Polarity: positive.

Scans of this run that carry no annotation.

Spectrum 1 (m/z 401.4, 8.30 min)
strong (>30%): 306.4 350.1 353.6 355.0 356.1 362.9 365.1 369.4 371.1 377.0 383.0 385.0 401.6
medium (5-30%): 194.3 262.8 283.5 292.5 304.7 327.1 328.4 338.2 338.8 344.5 348.1 373.0 384.0 395.3 397.7

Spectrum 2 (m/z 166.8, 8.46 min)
strong (>30%): 125.7 143.6
medium (5-30%): 142.9 148.8 151.1 161.2 164.7 166.6

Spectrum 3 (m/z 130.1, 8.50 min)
strong (>30%): 74.0
medium (5-30%): 41.1 57.0 85.4 111.7 118.4 130.2
weak (<5%): 91.5 110.4 117.6 123.8

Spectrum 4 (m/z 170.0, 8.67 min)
strong (>30%): 134.9 151.9 152.9 169.8
medium (5-30%): 107.0 134.3 142.1

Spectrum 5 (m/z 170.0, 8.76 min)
strong (>30%): 134.8 151.9 152.9 169.8
medium (5-30%): 107.0 134.1 142.1
weak (<5%): 151.0

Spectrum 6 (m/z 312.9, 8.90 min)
strong (>30%): 240.2 313.1
medium (5-30%): 161.5 162.3 223.1 241.1 251.0 261.4 266.8 283.6 284.2 289.6 294.0 295.1 306.9
weak (<5%): 118.1 171.0 204.8 218.7 248.8 268.0 270.2 281.4 282.7 284.9 288.4 302.6 303.7

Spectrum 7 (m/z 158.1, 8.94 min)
strong (>30%): 106.9 124.7 147.5
medium (5-30%): 100.8 129.8 130.5 140.8
weak (<5%): 148.9

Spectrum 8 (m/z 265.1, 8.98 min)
strong (>30%): 152.1
medium (5-30%): 137.0 153.1 246.9
weak (<5%): 192.0 263.4

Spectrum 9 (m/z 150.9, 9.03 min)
strong (>30%): 127.8
medium (5-30%): 88.1 88.9 105.0 109.8 123.5 133.0 139.0 145.0 145.7 150.8
weak (<5%): 94.5 107.0 109.1 124.2 131.4 133.8

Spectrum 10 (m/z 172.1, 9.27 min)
strong (>30%): 154.9
medium (5-30%): 154.1
weak (<5%): 125.7 143.8

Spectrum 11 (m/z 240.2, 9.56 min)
strong (>30%): 108.1 133.1 223.1 240.1
medium (5-30%): 195.2
weak (<5%): 109.3 224.3 234.6

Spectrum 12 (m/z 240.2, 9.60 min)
strong (>30%): 108.1 133.1 223.1 240.1
weak (<5%): 93.1 105.8 132.4 134.2 148.6 222.3 224.1

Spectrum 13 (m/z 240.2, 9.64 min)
strong (>30%): 108.1 133.1 223.1 240.2
medium (5-30%): 91.1
weak (<5%): 194.9

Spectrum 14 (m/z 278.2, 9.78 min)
strong (>30%): 166.1 278.2
medium (5-30%): 151.0

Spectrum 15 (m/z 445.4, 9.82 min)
strong (>30%): 428.2 436.7
medium (5-30%): 176.9 221.0 229.7 251.6 273.6 422.2 445.3
weak (<5%): 258.9 360.5 384.1 414.7

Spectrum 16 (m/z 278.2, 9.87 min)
strong (>30%): 166.1 278.2
weak (<5%): 151.1 167.0

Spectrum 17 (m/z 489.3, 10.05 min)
strong (>30%): 472.2 480.7
medium (5-30%): 221.2 229.5 242.9 295.4 449.9 481.3 489.2
weak (<5%): 198.9 207.5 251.4 273.6 286.5 309.2 383.9 427.1 428.0 436.7

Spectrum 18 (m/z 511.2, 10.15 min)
strong (>30%): 502.7
medium (5-30%): 220.9 229.4 243.0 251.5 265.0 339.4 472.1 480.6 494.1 503.5
weak (<5%): 154.9 199.1 273.5 330.8 370.7 372.1 450.3 452.0 485.0 492.3 494.7 497.7

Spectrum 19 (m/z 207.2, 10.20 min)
strong (>30%): 122.0
medium (5-30%): 105.1 123.0
weak (<5%): 121.2

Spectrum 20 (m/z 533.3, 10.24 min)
strong (>30%): 516.2 524.9
medium (5-30%): 177.1 199.0 207.4 221.1 229.5 243.1 295.5 309.1 339.3 502.8 505.0 533.4
weak (<5%): 251.7 273.4 294.8 352.9 397.1 420.2 427.5 480.8 524.3

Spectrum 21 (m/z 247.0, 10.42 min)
strong (>30%): 218.7 236.4
medium (5-30%): 106.8 215.6 217.9 234.2 235.5 241.6 246.9
weak (<5%): 192.5

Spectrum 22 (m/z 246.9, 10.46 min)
strong (>30%): 218.7
medium (5-30%): 200.9 218.0 236.0 236.7 241.7
weak (<5%): 106.9 196.4 215.1 217.3 232.8 233.4 234.7 247.1

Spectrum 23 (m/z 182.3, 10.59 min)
strong (>30%): 154.2 174.2
medium (5-30%): 111.1 126.0 143.7 152.9 155.3
weak (<5%): 57.1 141.9 172.7

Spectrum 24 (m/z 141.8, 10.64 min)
strong (>30%): 130.2 138.6 141.8
medium (5-30%): 100.7 123.0 129.6 137.5
weak (<5%): 45.1 107.0 130.8

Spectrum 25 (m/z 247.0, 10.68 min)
strong (>30%): 218.7 236.4 241.8
medium (5-30%): 106.9 174.9 192.6 217.9 219.8 233.1 235.2 246.9
weak (<5%): 232.0 241.1

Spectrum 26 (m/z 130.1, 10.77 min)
strong (>30%): 57.2 74.0
medium (5-30%): 40.9 41.8 72.1 114.4 127.7
weak (<5%): 118.7

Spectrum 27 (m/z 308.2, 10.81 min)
strong (>30%): 291.1 308.2
medium (5-30%): 223.1 289.2 290.3
weak (<5%): 176.1 259.2 287.8

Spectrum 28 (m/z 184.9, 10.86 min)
strong (>30%): 142.7 160.5 165.6 166.8 176.0
medium (5-30%): 70.0 83.0 112.5 124.2 141.0 143.9 153.5 161.5 174.5 177.9 180.9 183.4
weak (<5%): 127.0

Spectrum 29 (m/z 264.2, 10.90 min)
strong (>30%): 152.1 264.1
medium (5-30%): 137.0 218.7 234.4 241.2 257.7
weak (<5%): 151.2 236.3 247.0 258.8

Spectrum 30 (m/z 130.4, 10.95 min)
strong (>30%): 73.9
medium (5-30%): 52.3 57.1 111.8 113.0 118.8 119.9
weak (<5%): 60.4 71.1 127.3

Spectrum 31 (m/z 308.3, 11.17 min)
strong (>30%): 291.0 308.3
medium (5-30%): 223.2
weak (<5%): 280.5 290.3

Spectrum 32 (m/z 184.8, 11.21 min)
strong (>30%): 141.1 155.8 160.6 165.1 167.2 184.7
medium (5-30%): 83.1 140.4 142.8 143.9 149.0 152.3 158.5 161.6 172.2 173.0 178.1 179.6 181.5
weak (<5%): 174.4

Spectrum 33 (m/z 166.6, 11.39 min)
strong (>30%): 125.7 143.5 166.6
medium (5-30%): 151.0 161.6
weak (<5%): 160.5

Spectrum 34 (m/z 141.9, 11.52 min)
strong (>30%): 130.1 138.8 141.8
medium (5-30%): 129.4 137.9
weak (<5%): 97.9 123.0 125.1

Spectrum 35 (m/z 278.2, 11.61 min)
strong (>30%): 166.1 278.1
medium (5-30%): 167.0
weak (<5%): 151.2

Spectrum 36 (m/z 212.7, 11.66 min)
strong (>30%): 177.0 194.0 195.0 212.6
medium (5-30%): 81.0 86.2 99.3 120.1 133.0 147.7 149.1 166.6 167.8 168.9 170.2 171.4 177.9 184.2 185.0 188.7 190.9 192.2 196.1 197.9 200.8 206.9 208.9
weak (<5%): 157.0

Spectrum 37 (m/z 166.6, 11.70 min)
strong (>30%): 125.8 143.6 166.6
medium (5-30%): 150.8
weak (<5%): 142.7 152.2 154.8 160.0 163.7

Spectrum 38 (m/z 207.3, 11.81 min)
strong (>30%): 121.9
medium (5-30%): 105.1 123.0

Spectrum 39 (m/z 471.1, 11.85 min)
strong (>30%): 435.1 453.1
medium (5-30%): 171.9 186.5 214.9 264.2 276.5 281.4 286.2 326.8 339.5 347.1 349.6 351.0 384.2 391.3 395.7 398.7 403.0 407.7 412.9 424.3 425.3 426.1 436.1 452.4 454.0 462.0

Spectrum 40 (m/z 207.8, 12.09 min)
strong (>30%): 121.9 123.0
medium (5-30%): 105.2 106.2 149.1 163.0 184.8 208.0
weak (<5%): 137.9 145.3 151.1 161.0 172.1 191.9 194.9

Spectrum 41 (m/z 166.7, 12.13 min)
strong (>30%): 125.8 143.5 166.7
medium (5-30%): 124.9 148.9 151.0 161.5
weak (<5%): 107.0 152.1 160.8

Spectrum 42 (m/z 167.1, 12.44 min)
strong (>30%): 125.8 143.7
medium (5-30%): 143.1
weak (<5%): 124.1 125.0 142.0 149.3 151.0 154.7 161.7 164.9

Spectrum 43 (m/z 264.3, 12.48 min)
strong (>30%): 152.1 219.1
medium (5-30%): 152.8 218.5 258.7 264.2
weak (<5%): 190.3 203.9

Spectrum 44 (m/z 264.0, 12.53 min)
strong (>30%): 152.1 219.1
medium (5-30%): 233.3 257.7 264.1
weak (<5%): 192.0 192.7 216.0 234.1 235.8

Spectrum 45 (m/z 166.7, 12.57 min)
strong (>30%): 125.8 143.5 166.6
medium (5-30%): 151.1

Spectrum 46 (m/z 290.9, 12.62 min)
strong (>30%): 150.9
medium (5-30%): 132.8 150.0 244.1 261.7 268.0 272.8 282.7 284.8 290.9
weak (<5%): 89.0 148.9 187.4 224.5 228.7 232.7 247.0 266.8 279.9 285.5

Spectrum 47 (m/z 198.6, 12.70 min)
strong (>30%): 74.0 157.9 174.9 179.9 180.7 185.9 192.4 194.9 198.7
medium (5-30%): 108.9 111.1 116.8 123.2 128.1 138.1 151.2 152.2 154.9 156.2 157.3 162.4 163.1 175.8 182.3 183.0 184.6 186.6 196.0

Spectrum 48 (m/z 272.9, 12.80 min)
strong (>30%): 243.7 244.7 249.5 254.9 267.8 273.2
medium (5-30%): 135.1 152.9 186.2 189.2 196.2 197.1 203.2 204.8 205.7 212.9 214.2 214.8 226.3 228.0 232.0 237.0 245.4 248.7 254.0 258.1 266.9 271.1

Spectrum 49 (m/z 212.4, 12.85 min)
strong (>30%): 195.0 209.3 212.2
medium (5-30%): 105.1 110.9 114.1 148.8 157.2 159.0 170.3 171.1 175.1 176.4 177.0 183.1 188.6 189.3 189.9 191.3 194.1 196.0 198.8 199.9 200.6 207.3
weak (<5%): 66.8 205.8 208.4

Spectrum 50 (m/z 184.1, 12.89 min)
strong (>30%): 142.0 142.8 154.9 159.8 160.7 177.1 178.4 182.6 183.8
medium (5-30%): 80.5 88.1 103.9 109.1 123.8 126.0 141.0 143.8 145.8 155.8 159.0 161.6 163.3 165.0 166.2 167.0 172.6 174.1 181.8

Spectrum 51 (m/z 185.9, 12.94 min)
strong (>30%): 141.0 166.9 186.1
medium (5-30%): 57.0 83.0 125.0 125.8 129.1 141.8 143.6 145.0 148.9 154.0 158.0 160.8 162.8 168.0
weak (<5%): 107.3 154.9 162.1 175.9
